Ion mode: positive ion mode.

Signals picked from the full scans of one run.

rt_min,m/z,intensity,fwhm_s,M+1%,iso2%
15.12,145.958,7.9e1,57,-,-
15.12,540.442,7.7e1,6,-,-
15.12,637.634,4.7e1,3,-,-
15.12,688.646,4.5e1,9,-,-
15.12,663.629,3.5e1,5,-,-
15.12,624.520,3.4e1,7,-,-
15.13,658.503,9.6e1,13,-,-
15.13,485.484,6.3e1,3,-,-
15.13,446.368,4.6e1,4,-,-
15.13,449.386,4.6e1,8,-,-
15.13,383.212,4.3e1,3,-,-
15.13,156.991,4.1e1,15,-,-
15.14,442.432,1.1e2,25,-,-
15.14,531.451,9.6e1,4,-,-
15.14,584.504,9.3e1,4,-,-
15.14,422.369,8.9e1,18,-,-
15.14,454.361,7.3e1,4,-,-
15.14,638.640,6.5e1,6,-,-
15.14,446.362,6.5e1,9,-,-
15.14,635.607,6.5e1,8,-,-
15.14,165.991,5.9e1,20,-,-
15.14,645.596,4.5e1,5,-,-
15.14,409.352,4.4e1,6,-,-
15.14,158.968,3.8e1,6,-,-
15.14,686.636,3.6e1,6,-,-
15.14,700.525,3.5e1,5,-,-
15.14,430.436,3.3e1,10,-,-
15.14,616.566,8.7e1,12,-,-
15.14,636.618,7.2e1,4,-,-
15.14,633.593,5.2e1,5,-,-
15.14,149.954,3.5e1,10,-,-
15.15,542.454,1.4e2,8,-,-
15.15,512.505,1.1e2,7,-,-
15.15,614.471,1.1e2,10,-,-
15.15,453.417,9.2e1,5,-,-
15.15,571.475,8.5e1,7,-,-
15.15,115.968,8.0e1,42,-,-
15.15,451.401,6.6e1,5,-,-
15.15,500.409,6.6e1,3,-,-
15.15,485.379,5.8e1,13,-,-
15.15,515.429,4.8e1,6,-,-
15.15,432.355,3.5e1,14,-,-
15.16,592.563,1.6e2,14,-,-
15.16,535.496,1.2e2,4,-,-
15.16,579.553,8.2e1,20,-,-
15.16,401.284,6.6e1,24,-,-
15.16,421.349,5.8e1,4,-,-
15.16,674.636,5.4e1,8,-,-
15.16,286.907,5.1e1,18,-,-
15.16,661.627,4.9e1,8,-,-
15.16,457.345,4.1e1,4,-,-
15.16,381.202,3.8e1,5,-,-
15.16,774.558,3.4e1,5,-,-
15.16,367.326,3.3e1,6,-,-
15.17,479.437,1.2e2,4,-,-
15.17,600.505,1.2e2,7,63,-
15.17,462.398,1.0e2,22,-,-
15.17,512.398,8.2e1,6,-,-
15.17,245.879,6.7e1,8,-,-
15.17,486.392,6.4e1,8,-,-
15.17,428.416,6.3e1,14,-,-
15.17,660.622,5.6e1,4,-,-
15.17,453.781,5.0e1,13,-,-
15.17,471.358,3.6e1,4,-,-
15.17,172.988,3.5e1,8,-,-
15.17,400.388,3.3e1,10,-,-
15.18,284.911,1.1e2,53,-,-
15.18,540.434,8.2e1,8,-,-
15.18,554.440,6.6e1,4,-,-
15.18,633.601,5.5e1,6,-,-
15.18,659.503,5.0e1,3,-,-
15.18,256.912,4.8e1,4,-,-
15.18,668.584,4.6e1,8,-,-
15.18,444.448,4.1e1,10,-,-
15.18,415.302,3.5e1,5,-,-
15.18,302.897,3.4e1,6,-,-
15.19,702.521,9.1e1,33,-,-
15.19,545.470,8.3e1,5,-,-
15.19,626.553,6.4e1,8,-,-
15.19,499.394,5.6e1,8,-,-
15.19,716.530,5.6e1,5,-,-
15.19,412.389,5.5e1,7,-,-
15.19,357.257,3.8e1,13,-,-
15.20,592.570,1.4e2,4,-,-
15.20,465.414,9.9e1,9,-,-
15.20,561.512,8.7e1,9,-,-
15.20,500.418,6.0e1,4,-,-
15.20,457.336,3.3e1,4,-,-
15.20,595.581,7.3e1,9,-,-
15.20,527.431,6.8e1,5,-,-
15.20,603.552,6.1e1,4,-,-
15.20,457.445,5.7e1,9,-,-
15.20,494.798,5.5e1,8,-,-
15.20,569.565,4.9e1,6,-,-
15.20,649.628,4.4e1,4,-,-
15.20,419.325,4.2e1,8,-,-
15.20,541.552,3.8e1,7,-,-
15.20,699.582,3.6e1,6,-,-
15.21,616.557,1.1e2,5,-,-
15.21,575.514,8.4e1,6,-,-
15.21,650.647,7.3e1,7,-,-
15.21,513.403,5.2e1,9,-,-
15.21,501.407,5.1e1,3,-,-
15.21,688.668,4.6e1,6,-,-
15.21,690.670,4.5e1,14,-,-
15.21,660.493,3.8e1,5,-,-
15.21,282.219,3.7e1,4,-,-
15.21,349.273,3.7e1,7,-,-
15.22,584.488,1.0e2,4,-,-
15.22,658.494,9.2e1,10,-,-
15.22,335.274,7.5e1,10,-,-
15.22,474.401,7.5e1,10,-,-
15.22,684.598,5.7e1,4,-,-
15.22,425.369,5.3e1,4,-,-
15.23,614.495,1.4e2,4,-,-
15.23,630.573,9.3e1,20,-,-
15.23,529.433,9.2e1,9,-,-
15.23,426.396,7.2e1,5,-,-
15.23,489.407,6.7e1,10,-,-
15.23,421.344,5.9e1,15,-,-
15.23,672.516,5.8e1,5,-,-
15.23,383.210,5.5e1,10,-,-
15.23,111.280,5.5e1,26,-,-
15.23,642.579,5.4e1,3,-,-
15.23,583.585,5.1e1,13,-,-
15.23,113.968,4.9e1,33,-,-
15.23,433.343,4.7e1,5,-,-
15.23,511.380,4.2e1,5,-,-
15.23,111.327,4.0e1,18,-,-
15.23,657.601,3.7e1,4,-,-
15.24,556.460,1.4e2,11,-,-
15.24,483.463,1.4e2,21,-,-
15.24,113.018,1.3e2,48,-,-
15.24,467.433,1.2e2,3,-,-
15.24,591.541,9.6e1,3,-,-
15.24,573.493,9.3e1,4,-,-
15.24,599.506,7.7e1,9,-,-
15.24,494.808,4.9e1,10,-,-
15.24,486.490,4.6e1,12,-,-
15.24,393.316,3.8e1,16,-,-
15.25,526.526,1.2e2,7,39,-
15.25,571.467,9.3e1,4,-,-
15.25,512.406,9.2e1,15,-,-
15.25,603.546,7.3e1,4,-,-
15.25,633.592,6.5e1,6,-,-
15.25,635.623,5.7e1,6,-,-
15.25,688.652,5.3e1,3,-,-
15.25,651.640,4.4e1,8,-,-
15.25,398.363,4.3e1,5,-,-
15.25,606.580,1.3e2,26,-,-
15.25,479.432,1.2e2,21,-,-
15.25,488.413,1.1e2,37,-,-
15.25,110.020,8.0e1,49,-,-
15.25,658.606,6.8e1,7,-,-
15.25,142.993,6.7e1,18,-,-
15.25,582.499,6.7e1,3,-,-
15.25,703.526,5.7e1,12,-,-
15.26,579.545,9.2e1,6,-,-
15.26,585.492,8.3e1,8,-,-
15.26,449.371,5.3e1,5,-,-
15.26,444.340,3.5e1,5,-,-
15.26,117.963,3.4e1,24,-,-
15.27,600.525,1.1e2,4,-,-
15.27,440.421,1.0e2,8,-,-
15.27,423.347,8.9e1,6,-,-
15.27,647.609,5.6e1,19,-,-
15.27,472.478,5.3e1,9,-,-
15.27,672.502,5.1e1,5,-,-
15.27,419.331,4.6e1,5,-,-
15.27,510.385,4.1e1,5,-,-
15.27,625.639,3.8e1,4,-,-
15.28,628.527,1.3e2,7,-,-
15.28,453.412,9.5e1,12,-,-
15.28,448.383,8.6e1,12,-,-
15.28,396.341,7.8e1,4,-,-
15.28,652.655,5.7e1,8,-,-
15.28,528.550,4.2e1,5,-,-
15.28,675.632,3.9e1,5,-,-
15.28,352.303,3.7e1,3,-,-
15.28,291.253,3.6e1,15,-,-
15.28,174.965,3.6e1,5,-,-
15.28,351.266,3.5e1,8,-,-
15.29,612.544,9.8e1,3,-,-
15.29,539.526,9.4e1,7,-,-
15.29,531.458,9.3e1,9,-,-
15.29,662.640,7.3e1,20,-,-
15.29,621.587,6.8e1,2,-,-
15.29,500.411,6.5e1,11,-,-
15.29,379.302,6.1e1,13,-,-
15.29,313.905,4.4e1,11,-,-
15.30,555.169,1.2e2,6,-,-
15.30,591.556,1.0e2,6,-,-
15.30,513.505,8.3e1,7,-,-
15.30,650.638,8.0e1,9,-,-
15.30,366.317,7.2e1,19,-,-
15.30,626.550,7.0e1,3,-,-
15.30,645.606,5.3e1,11,-,-
15.30,560.118,4.3e1,5,-,-
15.30,302.896,3.8e1,5,-,-
15.30,149.957,3.3e1,9,-,-
15.30,138.982,3.2e1,10,-,-
15.31,140.998,1.5e2,56,-,-
15.31,186.981,1.5e2,43,-,-
15.31,456.447,1.4e2,74,-,-
15.31,533.475,1.3e2,16,-,-
15.31,502.432,1.2e2,5,-,-
15.31,467.427,1.1e2,4,-,-
15.31,519.131,9.3e1,7,50,-
15.31,556.167,8.6e1,6,-,-
15.31,656.589,8.0e1,8,-,-
15.31,664.644,7.3e1,6,-,-
15.31,447.363,7.0e1,5,-,-
15.31,559.126,6.8e1,6,57,-
15.31,537.150,6.4e1,4,-,-
15.31,676.645,6.2e1,9,-,-
15.31,570.188,5.6e1,5,-,-
15.31,101.509,5.6e1,49,-,-
15.31,689.654,4.2e1,5,-,-
15.31,571.174,4.1e1,4,-,-
15.31,114.018,3.9e1,42,-,-
15.31,553.434,3.5e1,6,-,-
15.31,588.529,1.6e2,5,59,-
15.31,568.182,1.5e2,6,54,40
15.31,144.987,1.1e2,6,-,-
15.31,601.523,7.3e1,4,-,-
15.31,411.355,6.9e1,20,-,-
15.31,487.371,6.5e1,4,-,-
15.31,537.140,6.5e1,6,-,-
15.31,676.663,5.8e1,10,-,-
15.31,637.632,5.4e1,5,-,-
15.31,256.916,4.5e1,14,-,-
15.31,383.222,4.2e1,4,-,-
15.31,643.595,3.9e1,7,-,-
15.31,377.317,3.8e1,10,-,-
15.32,243.885,1.3e2,64,-,-
15.32,684.612,6.3e1,4,-,-
15.32,555.560,5.9e1,9,-,-
15.32,638.645,5.6e1,6,-,-
15.32,744.568,4.5e1,6,-,-
15.32,393.309,4.1e1,6,-,-
15.32,368.310,3.7e1,5,-,-
15.32,223.065,3.3e1,4,-,-
15.33,620.594,1.3e2,15,-,-
15.33,112.520,1.2e2,49,-,-
15.33,471.470,7.3e1,17,-,-
15.33,414.406,5.1e1,3,-,-
15.33,702.681,4.3e1,11,-,-
15.33,270.277,4.0e1,7,-,-
15.33,432.361,3.6e1,4,-,-
15.34,476.415,1.4e2,49,-,-
15.34,542.441,1.3e2,6,-,-
15.34,607.580,8.4e1,15,-,-
15.34,631.594,6.5e1,4,-,-
15.34,686.640,5.8e1,10,-,-
15.34,538.138,5.1e1,3,-,-
15.34,472.377,4.9e1,8,-,-
15.34,619.424,4.1e1,4,-,-
15.35,485.484,9.2e1,20,-,-
15.35,142.994,7.4e1,16,-,-
15.35,357.259,4.8e1,6,-,-
15.35,700.634,4.2e1,3,-,-
15.35,444.445,4.1e1,9,-,-
15.35,704.681,3.6e1,11,-,-
15.36,533.480,1.5e2,7,-,-
15.36,554.551,1.4e2,22,-,-
15.36,479.432,1.3e2,8,-,-
15.36,589.540,8.7e1,16,-,-
15.36,489.408,8.1e1,6,-,-
15.36,501.399,6.5e1,4,-,-
15.36,412.387,6.1e1,9,-,-
15.36,101.011,5.2e1,55,-,-
15.36,338.336,5.2e1,7,-,-
15.36,420.356,4.4e1,9,-,-
15.36,156.991,3.6e1,3,-,-
15.36,444.350,3.6e1,4,-,-
15.36,451.391,8.4e1,20,-,-
15.36,503.426,8.2e1,7,-,-
15.36,419.322,4.7e1,3,-,-
15.36,406.340,4.2e1,9,-,-
15.36,302.903,3.7e1,4,-,-
15.37,545.478,1.0e2,19,-,-
15.37,422.367,9.9e1,23,-,-
15.37,463.393,8.6e1,36,-,-
15.37,638.633,8.3e1,4,-,-
15.37,652.649,6.3e1,4,-,-
15.37,245.883,6.1e1,32,-,-
15.37,649.627,5.6e1,7,-,-
15.37,645.588,5.3e1,5,-,-
15.37,790.578,5.1e1,5,-,-
15.38,642.580,9.2e1,4,-,-
15.38,543.452,9.0e1,14,-,-
15.38,500.505,8.1e1,9,-,-
15.38,515.429,6.8e1,10,-,-
15.38,457.346,6.3e1,3,-,-
15.38,541.430,6.3e1,12,-,-
15.38,682.625,5.4e1,6,-,-
15.38,760.562,4.5e1,10,-,-
15.38,583.476,4.5e1,5,-,-
15.38,644.470,4.4e1,12,-,-
15.38,378.321,3.9e1,11,-,-
15.38,183.969,3.4e1,14,-,-
15.39,467.430,1.2e2,14,-,-
15.39,573.504,1.0e2,5,-,-
15.39,366.319,7.5e1,6,-,-
15.39,619.437,4.0e1,3,-,-
15.39,699.622,3.6e1,4,-,-
15.40,630.576,1.2e2,10,-,-
15.40,540.437,1.0e2,18,-,-
15.40,512.405,9.0e1,10,-,-
15.40,587.525,8.0e1,9,-,-
15.40,433.345,5.6e1,6,-,-
15.40,569.472,4.4e1,4,-,-
15.41,565.541,1.3e2,24,-,-
15.41,440.415,1.1e2,13,-,-
15.41,423.357,1.0e2,9,-,-
15.41,589.537,1.0e2,5,-,-
15.41,453.407,1.0e2,5,-,-
15.41,100.014,9.8e1,28,-,-
15.41,664.648,8.0e1,10,-,-
15.41,621.597,7.5e1,6,-,-
15.41,514.423,7.5e1,3,-,-
15.41,461.378,7.4e1,15,-,-
15.41,409.350,5.9e1,6,-,-
15.41,158.970,5.2e1,6,-,-
15.41,354.291,4.4e1,11,-,-
15.41,657.598,4.1e1,3,-,-
15.41,291.256,3.6e1,3,-,-
15.41,791.565,3.3e1,3,-,-
15.42,410.351,1.2e2,19,-,-
15.42,593.565,1.2e2,22,-,-
15.42,567.550,1.0e2,12,-,-
15.42,583.581,6.2e1,4,-,-
15.42,499.385,5.5e1,8,-,-
15.42,688.658,5.3e1,5,-,-
15.42,663.633,4.6e1,5,-,-
15.42,156.996,4.2e1,16,-,-
15.42,378.327,3.7e1,4,-,-
15.42,472.371,3.5e1,4,-,-
15.42,600.531,1.4e2,2,60,-
15.42,505.443,1.2e2,5,-,-
15.42,445.327,9.7e1,10,-,-
15.42,585.505,8.8e1,7,-,-
15.42,609.589,7.8e1,4,-,-
15.42,703.533,6.4e1,8,-,-
15.42,441.412,5.5e1,3,-,-
15.42,472.469,5.4e1,4,-,-
15.42,383.219,3.3e1,5,-,-
15.43,462.400,1.1e2,12,-,-
15.43,557.469,9.1e1,3,-,-
15.43,426.400,8.6e1,9,-,-
15.43,282.277,7.8e1,36,-,-
15.43,617.564,7.4e1,18,-,-
15.43,401.286,7.3e1,7,-,-
15.43,649.617,6.6e1,4,-,-
15.43,569.565,5.9e1,5,-,-
15.43,647.621,5.9e1,12,-,-
15.43,357.254,5.8e1,4,-,-
15.43,286.907,5.4e1,8,-,-
15.43,625.626,4.8e1,10,-,-
15.43,415.307,4.0e1,6,-,-
15.43,432.344,3.6e1,4,-,-
15.43,663.453,3.4e1,3,-,-
15.44,582.576,1.4e2,12,-,-
15.44,435.362,7.5e1,24,-,-
15.44,676.658,7.5e1,8,-,-
15.44,459.348,6.7e1,8,-,-
15.44,434.374,6.7e1,7,-,-
15.44,411.359,6.6e1,8,-,-
15.44,443.334,6.5e1,11,-,-
15.44,541.442,5.5e1,6,-,-
15.44,392.325,3.5e1,4,-,-
15.45,598.513,1.3e2,13,-,-
15.45,141.962,1.1e2,14,-,-
15.45,527.525,9.7e1,8,-,-
15.45,423.352,9.6e1,5,-,-
15.45,702.523,9.3e1,5,-,-
15.45,448.384,7.7e1,5,-,-
15.45,439.391,7.4e1,5,-,-
15.45,428.410,5.7e1,6,45,-
15.45,629.568,5.5e1,3,-,-
15.45,643.580,5.4e1,7,-,-
15.45,690.683,5.2e1,7,-,-
15.45,611.503,4.8e1,4,-,-
15.45,660.484,4.4e1,10,-,-
15.45,102.090,3.8e1,6,-,-
15.45,533.370,3.8e1,5,-,-
15.45,383.338,3.5e1,4,-,-
15.45,384.354,3.3e1,21,-,-
15.46,618.580,1.5e2,15,-,-
15.46,628.534,1.3e2,5,-,-
15.46,459.342,6.7e1,5,-,-
15.46,513.413,5.9e1,4,-,-
15.46,651.641,5.5e1,6,-,-
15.46,667.580,4.4e1,3,-,-
15.46,471.353,4.3e1,7,-,-
15.46,714.677,4.0e1,5,-,-
15.47,141.986,1.5e2,23,-,-
15.47,610.605,1.3e2,6,-,-
15.47,440.352,1.2e2,8,-,-
15.47,474.398,8.6e1,24,-,-
